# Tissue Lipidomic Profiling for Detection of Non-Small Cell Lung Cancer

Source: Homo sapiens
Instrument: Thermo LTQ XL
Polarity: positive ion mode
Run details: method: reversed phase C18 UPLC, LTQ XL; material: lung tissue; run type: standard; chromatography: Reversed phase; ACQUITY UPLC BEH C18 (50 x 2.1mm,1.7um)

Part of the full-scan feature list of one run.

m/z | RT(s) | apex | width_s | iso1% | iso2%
332.3309 | 243 | 2.1e5 | 136 | - | -
154.0861 | 243 | 1.5e5 | 11 | - | -
494.5659 | 243 | 1.5e5 | 14 | - | -
291.2722 | 243 | 1.4e5 | 28 | - | -
193.1223 | 243 | 1.4e5 | 16 | - | -
394.3525 | 244 | 1.3e5 | 11 | - | -
447.3457 | 245 | 1.7e5 | 13 | - | -
374.3027 | 245 | 1.3e5 | 12 | - | -
190.1080 | 245 | 1.3e5 | 15 | - | -
242.2112 | 245 | 1.3e5 | 11 | - | -
183.1379 | 245 | 1.1e5 | 7 | - | -
190.0974 | 246 | 2.7e5 | 720 | - | -
781.3291 | 246 | 1.9e5 | 7 | - | -
114.0552 | 246 | 1.5e5 | 25 | - | -
179.0926 | 246 | 1.5e5 | 7 | - | -
121.0861 | 246 | 1.4e5 | 14 | - | -
564.3586 | 246 | 1.3e5 | 14 | - | -
622.2383 | 248 | 2.0e5 | 5 | - | -
406.3514 | 248 | 1.9e5 | 29 | - | -
445.2122 | 248 | 1.5e5 | 9 | - | -
123.0806 | 248 | 1.4e5 | 7 | - | -
311.3136 | 248 | 1.3e5 | 11 | - | -
340.3575 | 249 | 2.8e5 | 13 | - | -
292.2196 | 249 | 1.6e5 | 12 | - | -
328.2845 | 249 | 1.3e5 | 8 | - | -
280.1624 | 249 | 1.3e5 | 11 | - | -
186.1025 | 249 | 1.1e5 | 7 | - | -
337.3293 | 250 | 1.4e5 | 43 | - | -
182.0924 | 250 | 1.2e5 | 9 | - | -
334.2353 | 250 | 1.2e5 | 14 | - | -
526.3328 | 251 | 2.5e5 | 16 | - | -
121.0762 | 251 | 1.6e5 | 51 | - | -
278.2476 | 251 | 1.5e5 | 36 | - | -
201.1484 | 251 | 1.4e5 | 9 | - | -
781.5803 | 252 | 2.0e5 | 13 | - | -
145.0759 | 252 | 1.4e5 | 18 | - | -
325.1128 | 252 | 1.4e5 | 18 | - | -
129.0659 | 253 | 1.7e5 | 9 | - | -
101.0714 | 253 | 1.6e5 | 21 | - | -
158.0712 | 253 | 1.4e5 | 8 | - | -
